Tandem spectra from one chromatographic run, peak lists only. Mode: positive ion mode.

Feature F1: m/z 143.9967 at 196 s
m/z	int
56.9653	0.12
70.0128	0.12
79.0180	1.00
80.0161	0.03
81.0143	0.02
84.9598	0.85
88.0232	0.71
97.0076	0.05
97.0285	0.04
102.9702	0.22
120.0237	0.12
120.9808	0.10
121.9661	0.05
122.0192	0.45

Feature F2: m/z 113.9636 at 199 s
m/z	int
68.0497	0.03
69.0702	0.03
71.0293	1.00
72.9373	0.39
79.0543	0.04
80.0345	0.28
90.9476	0.19
91.0012	0.03
91.0572	0.03
96.0807	0.14
97.0646	0.03
100.0243	0.05
108.9582	0.04
113.9636	0.05

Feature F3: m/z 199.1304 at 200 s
m/z	int
55.9349	0.17
74.0966	0.40
88.9685	0.17
106.9919	0.32
114.9715	0.20
125.0025	0.76
128.9507	1.00
135.9453	0.34
146.9613	0.73
153.9561	0.23
158.0029	0.34
158.9613	0.40
176.0132	0.23
199.1305	0.54

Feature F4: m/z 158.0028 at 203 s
m/z	int
55.9349	0.21
56.9652	0.05
72.9373	0.04
78.9971	0.07
88.9683	0.04
90.9766	0.05
97.0076	0.38
106.9919	0.36
125.0025	1.00
125.9609	0.07
128.9507	0.22
135.9453	0.11
146.9613	0.18
153.9558	0.09

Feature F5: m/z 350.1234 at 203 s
m/z	int
55.0268	0.05
69.0353	0.04
90.9766	0.41
170.2069	0.06
194.1179	0.07
256.9029	0.05
272.0918	0.09
332.1144	0.44
350.1229	1.00

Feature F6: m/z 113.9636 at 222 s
m/z	int
62.0241	0.03
67.0544	0.02
68.0497	0.03
70.0652	0.03
71.0293	1.00
72.9373	0.23
79.0543	0.02
80.0344	0.26
90.9476	0.10
91.0011	0.06
96.0808	0.11
100.0241	0.04
108.9582	0.03
113.9638	0.03

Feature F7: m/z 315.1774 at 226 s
m/z	int
66.9027	0.03
105.0335	0.16
142.1360	0.04
149.0597	1.00
284.0908	0.22
302.1017	0.15
315.1776	0.92

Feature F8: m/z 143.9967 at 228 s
m/z	int
56.9652	0.12
70.0128	0.11
79.0180	1.00
81.0143	0.03
84.9597	0.40
88.0231	0.62
90.0196	0.03
97.0076	0.03
97.0284	0.04
102.9702	0.11
120.0234	0.06
120.9808	0.05
121.9659	0.04
122.0191	0.26

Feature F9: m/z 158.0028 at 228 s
m/z	int
55.9348	0.24
56.9653	0.06
78.9971	0.06
90.9475	0.05
90.9768	0.08
97.0075	0.36
106.9919	0.34
114.9717	0.05
125.0025	1.00
125.9607	0.06
128.9507	0.24
135.9454	0.12
146.9613	0.18
153.9557	0.10

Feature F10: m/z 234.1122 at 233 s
m/z	int
52.0313	0.01
57.0704	0.02
84.9597	0.02
88.9862	0.02
152.9472	0.02
170.9564	0.03
179.1066	0.04
210.9500	0.08
217.1072	0.03
234.1122	1.00

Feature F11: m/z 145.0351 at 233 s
m/z	int
80.0160	0.02
81.0144	0.17
84.9597	0.43
86.0964	0.02
90.0196	0.11
97.0076	0.07
99.0439	0.02
100.1118	0.02
102.9702	0.10
109.1012	0.02
120.9808	0.05
121.9661	0.16
122.0192	1.00
145.0350	0.02

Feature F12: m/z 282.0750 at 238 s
m/z	int
134.0316	0.60
282.0763	1.00

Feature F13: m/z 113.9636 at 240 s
m/z	int
62.0241	0.02
69.0701	0.02
70.0655	0.03
71.0293	1.00
72.0810	0.02
72.9373	0.22
79.0542	0.02
80.0345	0.34
90.9477	0.10
91.0010	0.06
96.0808	0.11
100.0243	0.05
108.9583	0.03
113.9638	0.03

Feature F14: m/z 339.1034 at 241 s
m/z	int
73.1052	0.04
80.9478	0.06
81.8749	0.04
82.9447	0.05
320.0890	0.32
321.0918	0.10
339.1035	1.00

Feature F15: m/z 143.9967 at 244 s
m/z	int
56.9652	0.13
70.0128	0.13
79.0180	1.00
81.0143	0.04
84.9597	0.39
88.0231	0.69
90.0195	0.02
97.0075	0.03
97.0283	0.04
102.9702	0.10
120.0235	0.05
120.9807	0.04
121.9660	0.05
122.0191	0.27

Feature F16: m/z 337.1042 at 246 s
m/z	int
80.9480	0.26
193.8314	0.06
265.3019	0.07
337.1040	1.00

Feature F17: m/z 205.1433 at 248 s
m/z	int
80.9480	0.02
84.9597	1.00
99.0805	0.01
102.9702	0.23
120.9807	0.11
125.9861	0.17
143.9967	0.54
149.0597	0.02
162.0074	0.06
165.1136	0.01
167.0129	0.02
184.9697	0.01

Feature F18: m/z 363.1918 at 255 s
m/z	int
57.0703	0.22
71.0955	0.02
80.9482	0.04
90.9766	0.24
149.0236	0.19
158.9639	0.08
228.1023	0.03
272.0917	0.36
283.7275	0.02
290.1017	1.00
291.1057	0.09

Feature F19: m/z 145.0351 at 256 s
m/z	int
62.9294	0.02
80.0162	0.03
81.0144	0.19
84.9597	0.38
86.0964	0.02
89.0210	0.02
90.0196	0.17
97.0076	0.07
102.9702	0.09
103.9555	0.02
120.9805	0.04
121.9660	0.16
122.0192	1.00
145.0354	0.02

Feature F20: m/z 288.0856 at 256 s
m/z	int
80.9484	0.02
90.9765	0.84
120.8534	0.01
148.1008	0.02
220.9346	0.22
237.9102	0.01
244.0971	0.10
256.0596	0.28
274.0704	1.00
275.0734	0.10

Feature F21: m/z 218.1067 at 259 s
m/z	int
82.9448	0.04
90.9765	0.01
172.9522	0.01
176.9719	0.01
202.0770	0.01
203.0853	0.26
204.0892	0.02
218.1089	1.00

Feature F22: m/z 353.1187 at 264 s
m/z	int
80.9480	0.06
87.9897	0.01
90.9767	0.06
212.1661	0.01
264.8459	0.01
324.0812	0.01
334.1043	0.37
335.1080	0.16
353.1186	1.00

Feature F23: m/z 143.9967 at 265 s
m/z	int
56.9652	0.11
70.0128	0.11
79.0180	1.00
81.0144	0.03
84.9597	0.28
88.0231	0.69
90.0195	0.02
97.0077	0.02
97.0284	0.04
102.9702	0.07
120.0234	0.04
120.9807	0.03
121.9660	0.05
122.0192	0.22

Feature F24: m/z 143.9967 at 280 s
m/z	int
56.9652	0.12
70.0128	0.12
79.0180	1.00
81.0144	0.03
84.9597	0.18
88.0231	0.66
90.0196	0.02
91.0280	0.02
97.0283	0.03
102.9701	0.05
120.0235	0.02
120.9806	0.02
121.9661	0.05
122.0192	0.15

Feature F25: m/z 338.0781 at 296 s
m/z	int
82.9452	0.04
101.9652	0.02
146.8246	0.01
146.9454	0.02
159.8318	0.01
171.1380	0.06
195.0690	0.02
222.2421	0.02
317.1995	0.02
320.0898	0.03
338.0733	1.00

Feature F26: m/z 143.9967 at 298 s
m/z	int
56.9652	0.13
70.0128	0.13
79.0180	1.00
80.0159	0.02
81.0144	0.03
84.9597	0.15
88.0231	0.68
90.0195	0.02
91.0278	0.02
97.0284	0.04
102.9701	0.04
120.9807	0.02
121.9661	0.05
122.0191	0.12

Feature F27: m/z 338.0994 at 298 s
m/z	int
73.9604	0.04
80.9480	0.11
82.9449	0.09
125.8751	0.05
296.1507	0.05
299.9821	0.06
311.8732	0.05
338.1028	1.00

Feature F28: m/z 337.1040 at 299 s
m/z	int
80.9479	0.33
90.9768	0.04
109.8748	0.04
247.0558	0.04
337.1039	1.00

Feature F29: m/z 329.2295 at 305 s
m/z	int
64.0516	0.02
90.9765	0.19
95.0493	0.03
98.9844	0.02
193.8834	0.02
220.9341	0.09
270.0739	0.03
284.0909	0.42
289.0948	0.04
298.1041	0.03
302.1016	0.44
329.2293	1.00

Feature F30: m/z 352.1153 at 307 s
m/z	int
67.9340	0.02
80.9479	0.16
86.9459	0.02
90.9766	0.23
158.9637	0.03
162.9727	0.02
195.0870	0.02
334.1033	0.20
352.1155	1.00

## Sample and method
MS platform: Q Exactive
Run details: method: C18 RP UHPLC positive, Q Exactive; material: standard mix; run type: standard
Dataset: Neurogerm Core buffer-stored samples.
Keywords: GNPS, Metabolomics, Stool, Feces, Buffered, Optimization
